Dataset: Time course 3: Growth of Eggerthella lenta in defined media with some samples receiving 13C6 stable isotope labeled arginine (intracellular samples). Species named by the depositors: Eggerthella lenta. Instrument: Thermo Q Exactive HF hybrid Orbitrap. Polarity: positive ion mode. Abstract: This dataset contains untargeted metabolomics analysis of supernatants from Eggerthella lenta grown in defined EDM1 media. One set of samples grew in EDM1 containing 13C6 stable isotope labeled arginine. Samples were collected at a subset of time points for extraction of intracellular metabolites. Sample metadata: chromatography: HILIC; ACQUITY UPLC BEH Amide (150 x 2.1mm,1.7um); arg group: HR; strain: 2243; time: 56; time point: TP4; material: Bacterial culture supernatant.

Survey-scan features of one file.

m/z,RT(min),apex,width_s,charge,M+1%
432.281,1.93,3.6e5,4,1,16
96.961,1.93,1.8e5,43,-,-
214.067,1.93,1.8e5,8,-,-
196.184,1.93,9.3e4,10,-,-
106.050,1.93,7.4e4,5,-,-
140.967,1.93,6.9e4,12,-,-
313.144,1.93,6.5e4,5,-,-
178.036,1.93,4.6e4,5,-,-
246.152,1.93,5.6e5,7,1,19
198.177,1.93,2.6e5,5,-,-
183.985,1.93,1.7e5,10,-,-
139.999,1.93,1.4e5,37,-,-
214.122,1.93,6.8e4,5,-,-
217.098,1.93,6.4e4,9,-,-
126.128,1.93,6.3e4,9,-,-
252.045,1.93,5.9e4,11,-,-
277.860,1.93,5.6e4,16,-,-
180.102,1.94,2.0e5,4,-,-
354.932,1.94,1.3e5,80,-,-
208.154,1.94,8.3e4,15,-,-
214.180,1.94,6.5e4,10,-,-
223.054,1.94,4.8e4,6,-,-
214.119,1.95,7.9e4,6,-,-
88.968,1.95,5.1e4,8,-,-
154.123,1.95,5.0e4,7,-,-
273.254,1.96,4.3e4,15,-,-
227.175,1.97,2.7e5,10,-,-
476.307,1.97,1.7e5,7,1,43
215.105,1.97,1.2e5,6,-,-
198.196,1.97,8.3e4,2,-,-
196.187,1.97,6.5e4,15,-,-
337.121,1.97,4.7e4,9,-,-
130.159,1.98,7.1e5,35,-,-
214.074,1.98,5.4e5,19,-,-
198.177,1.98,2.9e5,4,-,-
370.368,1.98,1.5e5,2,-,-
196.156,1.98,1.3e5,9,-,-
196.221,1.98,7.4e4,43,-,-
184.540,1.98,7.1e4,22,-,-
160.097,1.98,6.3e4,3,-,-
144.977,1.99,8.7e4,10,-,-
248.863,1.99,4.7e4,4,-,-
74.099,2.00,1.0e5,13,-,-
214.036,2.02,1.7e5,9,-,-
242.011,2.03,9.4e4,4,-,-
99.014,2.03,7.9e4,10,-,-
196.152,2.03,6.7e4,15,-,-
146.987,2.03,6.6e4,16,-,-
198.177,2.04,3.0e5,10,-,-
342.337,2.04,1.6e5,3,-,-
301.913,2.04,1.4e5,8,-,-
520.333,2.04,1.1e5,5,-,-
215.105,2.04,1.0e5,6,-,-
300.915,2.04,8.4e4,6,-,-
99.100,2.04,5.8e4,8,-,-
219.048,2.04,5.6e4,55,-,-
258.886,2.05,2.1e5,8,-,-
297.917,2.05,1.3e5,8,-,-
196.121,2.05,6.9e4,3,-,-
214.134,2.05,6.1e4,4,-,-
110.522,2.05,5.0e4,13,-,-
144.976,2.05,1.2e5,18,-,-
198.979,2.05,1.1e5,7,-,-
160.949,2.05,1.0e5,5,-,-
169.977,2.05,9.9e4,9,-,-
232.137,2.05,6.8e4,10,-,-
176.960,2.06,3.8e5,7,-,-
130.967,2.06,3.6e5,8,-,-
214.109,2.06,3.5e5,6,-,-
197.980,2.06,2.8e5,7,-,-
276.897,2.06,2.4e5,8,-,-
316.903,2.06,2.1e5,7,-,-
203.971,2.06,2.1e5,7,-,-
214.067,2.06,1.9e5,5,-,-
241.003,2.06,1.5e5,7,-,-
160.043,2.06,1.3e5,7,-,-
275.877,2.06,1.2e5,6,-,-
153.983,2.06,1.1e5,7,-,-
214.064,2.06,1.1e5,11,-,-
156.954,2.06,9.9e4,6,-,-
196.187,2.06,7.5e4,6,-,-
76.039,2.06,7.3e4,45,-,-
306.291,2.06,7.2e4,18,-,-
302.305,2.06,7.0e4,5,-,-
183.001,2.06,6.1e4,6,-,-
298.916,2.06,6.0e4,7,-,-
213.975,2.06,5.1e4,31,-,-
363.790,2.07,8.6e4,9,-,-
246.243,2.07,4.9e4,5,-,-
157.952,2.07,4.7e4,4,-,-
220.064,2.08,7.7e4,7,-,-
314.306,2.09,1.2e5,5,-,-
404.817,2.10,1.1e5,11,-,-
204.105,2.10,6.5e4,10,-,-
302.269,2.11,5.1e5,7,1,20
214.116,2.11,1.6e5,20,-,-
184.989,2.11,1.0e5,4,-,-
140.967,2.11,6.2e4,3,-,-
400.342,2.11,5.1e4,3,-,-
214.205,2.11,5.1e4,10,-,-
271.049,2.11,4.6e4,5,-,-
87.092,2.12,5.6e5,14,-,-
214.145,2.12,2.4e5,7,-,-
134.081,2.12,1.5e5,6,-,-
214.060,2.12,1.3e5,9,-,-
85.076,2.12,1.2e5,17,-,-
197.168,2.12,1.1e5,8,-,-
99.014,2.13,7.9e4,10,-,-
106.086,2.13,6.2e4,5,-,-
564.360,2.13,5.4e4,5,-,-
145.097,2.14,1.6e5,7,-,-
198.196,2.14,8.8e4,6,-,-
214.131,2.14,6.9e4,5,-,-
233.122,2.14,5.2e4,7,-,-
210.132,2.15,6.2e4,4,-,-
214.180,2.15,4.5e4,4,-,-
274.274,2.16,2.9e5,7,-,-
369.384,2.16,1.6e5,3,-,-
215.105,2.16,9.9e4,8,-,-
140.967,2.16,6.1e4,9,-,-
148.097,2.16,5.9e4,5,-,-
232.114,2.16,5.2e4,3,-,-
99.092,2.16,4.7e4,20,-,-
74.060,2.17,1.6e5,13,-,-
158.165,2.17,7.2e4,49,-,-
214.047,2.17,4.9e4,3,-,-
141.947,2.19,6.7e4,14,-,-
99.969,2.19,4.9e4,6,-,-
214.051,2.21,5.0e4,11,-,-
146.987,2.22,5.7e4,12,-,-
274.201,2.22,4.8e4,3,-,-
214.126,2.23,7.3e4,6,-,-
141.990,2.23,7.1e4,24,-,-
179.064,2.23,4.3e4,29,-,-
316.321,2.24,1.5e5,6,-,-
272.903,2.24,7.1e4,5,-,-
464.723,2.24,4.8e4,18,-,-
309.000,2.24,4.7e4,6,-,-
124.076,2.25,9.5e4,13,-,-
337.121,2.25,4.8e4,25,-,-
146.027,2.25,4.4e4,58,-,-
196.120,2.26,7.2e4,9,-,-
154.123,2.26,5.3e4,30,-,-
341.353,2.26,5.1e4,3,-,-
196.180,2.27,2.3e5,20,-,-
364.798,2.27,1.0e5,29,-,-
345.037,2.27,7.0e4,5,-,-
258.243,2.27,6.6e4,5,-,-
260.151,2.27,5.8e4,49,-,-
214.130,2.27,4.6e4,4,-,-
355.877,2.27,4.5e4,5,-,-
196.160,2.28,2.8e5,62,-,-
198.177,2.28,2.7e5,8,-,-
214.149,2.28,2.7e5,8,-,-
182.978,2.28,2.6e5,9,-,-
214.064,2.28,1.4e5,8,-,-
400.822,2.28,7.8e4,16,-,-
228.233,2.28,6.9e4,16,-,-
217.098,2.28,6.7e4,23,-,-
196.188,2.28,6.4e4,24,-,-
248.863,2.28,6.2e4,7,-,-
183.032,2.28,5.9e4,12,-,-
405.825,2.28,5.7e4,21,-,-
432.238,2.28,4.8e4,13,-,-
330.824,2.28,4.5e4,21,-,-
348.311,2.29,5.1e4,22,-,-
218.091,2.29,4.8e4,31,-,-
213.212,2.30,1.5e5,4,-,-
214.119,2.30,1.4e5,12,-,-
252.045,2.30,4.9e4,38,-,-
151.097,2.30,4.8e4,36,-,-
538.723,2.30,1.0e5,32,-,-
197.168,2.30,9.2e4,13,-,-
214.057,2.30,7.4e4,9,-,-
141.929,2.30,6.2e4,10,-,-
200.075,2.31,4.9e4,45,-,-
72.937,2.32,6.6e5,20,-,-
430.390,2.32,2.2e5,5,1,27
184.989,2.32,1.1e5,4,-,-
99.014,2.32,7.7e4,7,-,-
299.306,2.32,7.5e4,12,-,-
273.254,2.32,6.0e4,10,-,-
105.070,2.32,5.3e4,13,-,-
313.144,2.32,4.7e4,17,-,-
214.071,2.33,3.5e5,4,-,-
196.206,2.33,1.3e5,6,-,-
113.035,2.33,9.9e4,6,-,-
214.126,2.33,7.2e4,6,-,-
209.946,2.33,6.9e4,31,-,-
277.860,2.33,6.8e4,102,-,-
109.023,2.33,5.5e4,6,-,-
168.920,2.33,4.8e4,3,-,-
164.107,2.33,4.8e4,53,-,-
214.204,2.33,4.7e4,12,-,-
353.911,2.34,2.9e5,5,-,-
312.885,2.34,1.6e5,5,-,-
208.181,2.34,1.5e5,114,-,-
157.170,2.34,7.7e4,9,-,-
237.232,2.34,6.0e4,9,-,-
228.008,2.34,5.2e4,25,-,-
